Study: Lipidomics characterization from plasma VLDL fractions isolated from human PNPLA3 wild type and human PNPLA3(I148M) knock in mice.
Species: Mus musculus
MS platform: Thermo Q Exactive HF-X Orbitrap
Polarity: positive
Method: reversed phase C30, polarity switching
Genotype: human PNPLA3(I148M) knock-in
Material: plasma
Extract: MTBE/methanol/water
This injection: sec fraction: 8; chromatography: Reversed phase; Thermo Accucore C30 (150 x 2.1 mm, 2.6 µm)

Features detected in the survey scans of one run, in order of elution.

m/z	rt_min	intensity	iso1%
211.144	14.30	1.0e5	-
532.440	14.30	9.5e4	-
307.188	14.30	9.4e4	-
222.135	14.31	1.4e5	-
665.461	14.31	1.2e5	-
378.321	14.31	9.7e4	-
327.202	14.31	9.7e4	-
305.157	14.31	8.9e4	-
363.154	14.31	8.7e4	-
365.192	14.31	8.4e4	-
537.395	14.33	1.5e5	-
268.102	14.33	1.0e5	-
221.101	14.33	9.7e4	-
475.463	14.33	9.6e4	-
331.209	14.33	9.5e4	-
409.372	14.33	8.5e4	-
494.476	14.34	1.2e5	-
430.364	14.34	1.1e5	-
227.212	14.34	9.4e4	-
226.012	14.36	1.2e5	-
689.644	14.36	9.0e4	-
294.228	14.37	1.4e5	-
220.935	14.37	1.3e5	-
339.052	14.37	1.1e5	-
277.202	14.37	9.9e4	-
432.238	14.37	9.1e4	-
405.126	14.39	1.2e5	-
381.340	14.39	1.0e5	-
281.160	14.39	8.9e4	-
333.240	14.40	1.2e5	-
249.146	14.40	9.7e4	-
810.602	14.42	2.5e5	53
559.518	14.42	2.2e5	-
538.539	14.42	1.2e5	-
281.234	14.42	9.5e4	-
228.117	14.43	1.3e5	-
251.125	14.43	1.0e5	-
337.138	14.43	9.6e4	-
248.151	14.45	9.3e4	-
537.536	14.46	3.0e5	-
560.522	14.46	1.0e5	-
248.046	14.46	9.7e4	-
365.193	14.46	9.6e4	-
246.120	14.48	1.2e5	-
413.324	14.48	1.2e5	-
487.361	14.48	1.1e5	-
217.120	14.48	1.1e5	-
557.446	14.49	1.4e5	-
747.524	14.49	1.1e5	-
1158.013	14.50	2.5e5	78
1096.972	14.50	1.8e5	87
246.222	14.50	1.2e5	-
263.187	14.50	1.2e5	-
726.463	14.50	1.1e5	-
432.238	14.50	9.8e4	-
667.663	14.50	9.8e4	-
201.008	14.50	9.5e4	-
251.467	14.50	9.2e4	-
245.963	14.52	2.5e5	37
245.971	14.52	1.8e5	-
246.214	14.52	1.8e5	-
1053.929	14.52	1.5e5	-
1113.970	14.52	1.5e5	-
645.499	14.52	1.2e5	-
340.332	14.52	1.2e5	-
414.270	14.52	1.0e5	-
476.307	14.52	1.0e5	-
271.176	14.52	1.0e5	-
251.710	14.52	9.8e4	-
1041.929	14.53	2.8e5	-
998.887	14.53	2.7e5	78
1067.945	14.53	2.6e5	-
256.087	14.53	1.5e5	-
961.891	14.53	1.4e5	86
293.197	14.53	1.1e5	-
275.117	14.53	1.1e5	-
251.459	14.53	1.0e5	-
228.190	14.53	9.5e4	-
1009.871	14.55	1.8e5	-
240.171	14.55	1.2e5	-
266.139	14.55	1.2e5	-
210.099	14.55	1.0e5	-
327.202	14.55	8.8e4	-
1051.971	14.56	1.8e5	63
429.319	14.56	1.3e5	-
228.117	14.56	1.3e5	-
353.193	14.56	9.9e4	-
1007.945	14.58	1.7e5	72
1022.960	14.58	1.7e5	-
364.306	14.58	1.2e5	-
335.219	14.58	1.2e5	-
277.202	14.58	1.0e5	-
373.183	14.59	1.0e5	-
393.334	14.59	9.7e4	-
306.031	14.59	9.0e4	-
279.158	14.61	1.3e5	-
392.288	14.62	1.3e5	-
747.566	14.62	1.1e5	-
760.580	14.62	1.1e5	-
264.181	14.62	1.0e5	-
305.157	14.62	1.0e5	-
215.139	14.62	9.1e4	-
248.150	14.64	8.5e4	-
341.157	14.65	1.1e5	-
258.156	14.65	1.1e5	-
313.996	14.65	1.0e5	-
356.285	14.67	1.6e5	-
381.150	14.67	1.0e5	-
263.150	14.67	9.0e4	-
689.644	14.67	8.6e4	-
219.086	14.68	1.2e5	-
413.324	14.68	1.1e5	-
330.031	14.68	1.0e5	-
341.230	14.68	9.0e4	-
321.204	14.68	8.6e4	-
256.191	14.70	1.2e5	-
565.481	14.70	1.0e5	-
340.332	14.70	1.0e5	-
262.113	14.71	1.7e5	-
309.131	14.71	1.3e5	-
295.213	14.71	1.2e5	-
344.047	14.71	1.0e5	-
249.146	14.71	8.8e4	-
381.340	14.73	1.3e5	-
339.052	14.73	1.0e5	-
227.212	14.73	9.5e4	-
337.198	14.74	1.1e5	-
321.264	14.74	1.0e5	-
201.123	14.74	9.6e4	-
407.335	14.74	8.7e4	-
560.525	14.76	2.4e5	-
625.577	14.76	1.6e5	-
339.214	14.76	1.3e5	-
744.673	14.76	1.0e5	-
494.476	14.76	9.0e4	-
246.120	14.77	1.1e5	-
275.147	14.77	1.0e5	-
414.270	14.77	1.0e5	-
337.138	14.77	9.3e4	-
271.188	14.77	9.1e4	-
647.559	14.79	3.2e5	42
266.147	14.79	1.1e5	-
292.014	14.79	1.0e5	-
430.364	14.79	9.8e4	-
264.181	14.80	9.0e4	-
337.161	14.80	8.9e4	-
226.012	14.82	1.3e5	-
561.572	14.82	8.9e4	-
265.177	14.82	8.8e4	-
432.238	14.83	8.5e4	-
665.600	14.85	1.4e5	-
372.280	14.85	1.2e5	-
335.255	14.85	1.0e5	-
327.202	14.85	1.0e5	-
747.566	14.85	8.7e4	-
302.234	14.88	1.0e5	-
551.241	14.88	8.9e4	-
629.504	14.91	1.1e5	-
249.146	14.92	1.0e5	-
786.686	14.92	8.9e4	-
494.476	14.92	8.7e4	-
228.146	14.93	1.2e5	-
240.190	14.96	1.2e5	-
287.183	14.96	1.1e5	-
605.599	14.96	9.3e4	-
293.197	14.96	9.0e4	-
1003.843	14.96	8.4e4	-
532.530	14.98	1.5e5	-
263.187	14.98	1.2e5	-
381.150	14.98	9.5e4	-
243.019	14.98	9.2e4	-
212.176	14.98	9.2e4	-
224.839	14.98	9.0e4	-
256.191	14.98	8.9e4	-
341.230	14.98	8.6e4	-
790.590	14.99	1.5e5	-
744.554	14.99	1.4e5	-
364.306	14.99	1.0e5	-
211.144	14.99	1.0e5	-
278.160	14.99	1.0e5	-
487.361	14.99	9.4e4	-
353.193	14.99	9.2e4	-
207.149	15.01	1.2e5	-
595.524	15.01	1.2e5	-
294.939	15.02	1.6e5	-
785.234	15.02	1.5e5	-
215.176	15.02	1.2e5	-
331.209	15.02	1.1e5	-
210.086	15.02	1.0e5	-
216.146	15.04	1.3e5	-
235.192	15.04	1.1e5	-
309.167	15.04	1.1e5	-
720.614	15.04	1.1e5	-
264.181	15.04	9.2e4	-
227.212	15.05	1.0e5	-
281.160	15.05	1.0e5	-
245.161	15.05	9.2e4	-
313.117	15.07	1.3e5	-
242.161	15.07	9.1e4	-
378.321	15.08	1.2e5	-
409.372	15.08	9.8e4	-
282.118	15.08	9.5e4	-
601.472	15.10	1.4e5	-
277.202	15.10	1.2e5	-
233.154	15.10	1.0e5	-
228.117	15.11	1.1e5	-
372.280	15.11	1.1e5	-
510.402	15.11	1.1e5	-
321.204	15.11	9.1e4	-
270.156	15.13	1.0e5	-
226.012	15.14	9.9e4	-
413.324	15.17	1.1e5	-
249.156	15.17	1.1e5	-
503.494	15.17	1.1e5	-
341.230	15.17	1.0e5	-
561.573	15.17	9.1e4	-
223.070	15.17	8.8e4	-
305.157	15.17	8.6e4	-
353.193	15.18	1.2e5	-
267.144	15.18	1.1e5	-
407.335	15.18	9.8e4	-
201.123	15.18	9.0e4	-
211.144	15.18	8.7e4	-
351.214	15.18	8.5e4	-
339.052	15.20	1.1e5	-
585.477	15.20	1.1e5	-
265.177	15.20	9.3e4	-
286.238	15.20	9.1e4	-
302.305	15.21	9.2e4	-
210.085	15.23	1.1e5	-
311.145	15.23	1.0e5	-
263.149	15.23	8.8e4	-
668.618	15.24	1.1e5	-
392.288	15.24	9.8e4	-
381.150	15.24	9.3e4	-
278.160	15.24	8.8e4	-
204.134	15.24	8.6e4	-
279.193	15.26	9.0e4	-
208.133	15.27	9.3e4	-
226.012	15.29	1.5e5	-
476.307	15.29	1.2e5	-
271.176	15.29	9.8e4	-
430.364	15.30	9.7e4	-
217.120	15.32	1.0e5	-
665.600	15.33	1.4e5	-
723.515	15.33	1.2e5	-
251.125	15.33	1.2e5	-
437.193	15.33	1.1e5	-
340.332	15.33	1.0e5	-
276.157	15.33	9.3e4	-
254.169	15.39	1.0e5	-
224.159	15.39	9.5e4	-
273.156	15.39	8.6e4	-
744.673	15.41	1.1e5	-
295.151	15.41	9.0e4	-
409.198	15.42	1.2e5	-
295.213	15.42	1.1e5	-
546.286	15.42	1.1e5	-
381.149	15.42	1.0e5	-
561.572	15.42	9.5e4	-
335.255	15.42	8.4e4	-
414.270	15.43	1.3e5	-
740.579	15.43	1.1e5	-
313.235	15.43	9.7e4	-
605.599	15.45	1.1e5	-
266.139	15.45	9.7e4	-
242.161	15.45	9.0e4	-
281.234	15.46	1.2e5	-
218.108	15.46	1.2e5	-
215.176	15.46	1.1e5	-
261.242	15.46	9.0e4	-
293.197	15.48	1.0e5	-
487.361	15.48	9.6e4	-
243.019	15.48	9.4e4	-
281.160	15.49	1.0e5	-
238.166	15.49	1.0e5	-
475.462	15.49	8.9e4	-
689.525	15.51	8.9e4	-
282.118	15.51	8.5e4	-
246.243	15.52	9.9e4	-
321.264	15.54	1.1e5	-
786.686	15.54	1.0e5	-
1072.943	15.54	9.6e4	-
337.138	15.54	9.2e4	-
437.193	15.55	8.5e4	-
302.305	15.55	8.4e4	-
341.230	15.57	1.1e5	-
261.196	15.58	8.5e4	-
242.161	15.60	1.4e5	-
207.149	15.60	1.4e5	-
254.169	15.60	1.2e5	-
263.150	15.60	1.1e5	-
229.191	15.60	9.6e4	-
760.579	15.60	9.1e4	-
216.146	15.61	1.4e5	-
585.478	15.61	1.2e5	-
307.188	15.61	1.0e5	-
1011.907	15.63	2.7e5	-
521.455	15.63	1.4e5	-
392.288	15.63	1.1e5	-
282.118	15.63	9.9e4	-
318.300	15.63	8.8e4	-
302.234	15.64	1.0e5	-
243.019	15.66	1.1e5	-
1012.910	15.67	1.8e5	59
703.541	15.67	1.4e5	-
714.659	15.67	1.2e5	-
428.389	15.67	1.0e5	-
249.146	15.67	9.7e4	-
224.838	15.67	9.6e4	-
1033.889	15.68	1.6e5	63
432.238	15.68	9.1e4	-
212.139	15.68	9.0e4	-
475.463	15.70	9.0e4	-
240.190	15.71	1.5e5	-
320.256	15.71	9.4e4	-
226.012	15.73	1.1e5	-
263.149	15.73	8.9e4	-
309.167	15.74	1.1e5	-
629.503	15.74	1.1e5	-
263.187	15.74	1.0e5	-
272.186	15.74	9.5e4	-
296.207	15.74	8.7e4	-
665.599	15.76	1.4e5	-
335.255	15.76	1.0e5	-
329.157	15.76	9.1e4	-
313.996	15.77	1.0e5	-
266.223	15.77	9.3e4	-
760.579	15.79	1.3e5	-
233.154	15.79	1.1e5	-
311.145	15.79	1.0e5	-
249.156	15.79	1.0e5	-
381.150	15.79	1.0e5	-
243.019	15.79	9.4e4	-
271.188	15.80	1.4e5	-
294.228	15.80	9.7e4	-
591.565	15.82	1.0e5	-
503.494	15.82	9.7e4	-
254.169	15.82	9.6e4	-
641.598	15.83	3.4e5	-
621.630	15.83	1.8e5	-
643.611	15.83	1.7e5	-
353.230	15.83	1.2e5	-
264.181	15.83	1.1e5	-
207.149	15.83	9.3e4	-
235.118	15.83	9.1e4	-
281.160	15.85	1.1e5	-
307.249	15.86	1.6e5	-
642.602	15.88	2.2e5	-
282.118	15.88	1.2e5	-
240.108	15.88	1.1e5	-
266.138	15.88	1.1e5	-
270.156	15.88	1.0e5	-
218.108	15.88	1.0e5	-
256.191	15.88	8.9e4	-
220.935	15.89	1.5e5	-
476.307	15.91	1.0e5	-
242.161	15.91	9.6e4	-
265.004	15.92	1.7e5	-
632.583	15.92	1.3e5	-
223.070	15.92	1.3e5	-
730.662	15.92	1.2e5	-
246.243	15.92	9.6e4	-
409.255	15.93	1.3e5	-
726.611	15.93	1.2e5	-
227.212	15.93	1.2e5	-
770.690	15.93	1.1e5	-
392.288	15.93	1.1e5	-
510.402	15.93	1.0e5	-
266.148	15.93	1.0e5	-
407.335	15.93	1.0e5	-
286.238	15.93	9.9e4	-
275.278	15.93	9.1e4	-
346.333	15.95	2.2e5	-
748.520	15.95	1.4e5	-
268.102	15.95	1.3e5	-
393.334	15.95	1.3e5	-
221.101	15.95	1.2e5	-
263.187	15.95	1.2e5	-
759.675	15.95	1.1e5	-
740.579	15.95	1.1e5	-
243.019	15.95	1.0e5	-
299.258	15.96	2.7e5	-
570.547	15.96	2.6e5	-
211.093	15.96	1.7e5	-
751.634	15.96	1.3e5	-
747.524	15.96	1.1e5	-
390.298	15.96	1.0e5	-
626.515	15.96	1.0e5	-
381.150	15.96	1.0e5	-
1008.868	15.96	9.5e4	-
204.124	15.96	9.4e4	-
211.144	15.96	9.3e4	-
331.209	15.98	1.2e5	-
520.333	15.98	9.6e4	-
475.463	15.98	9.0e4	-
1072.945	15.99	1.3e5	-
207.149	15.99	1.2e5	-
295.224	16.01	1.4e5	-
488.504	16.01	1.2e5	-
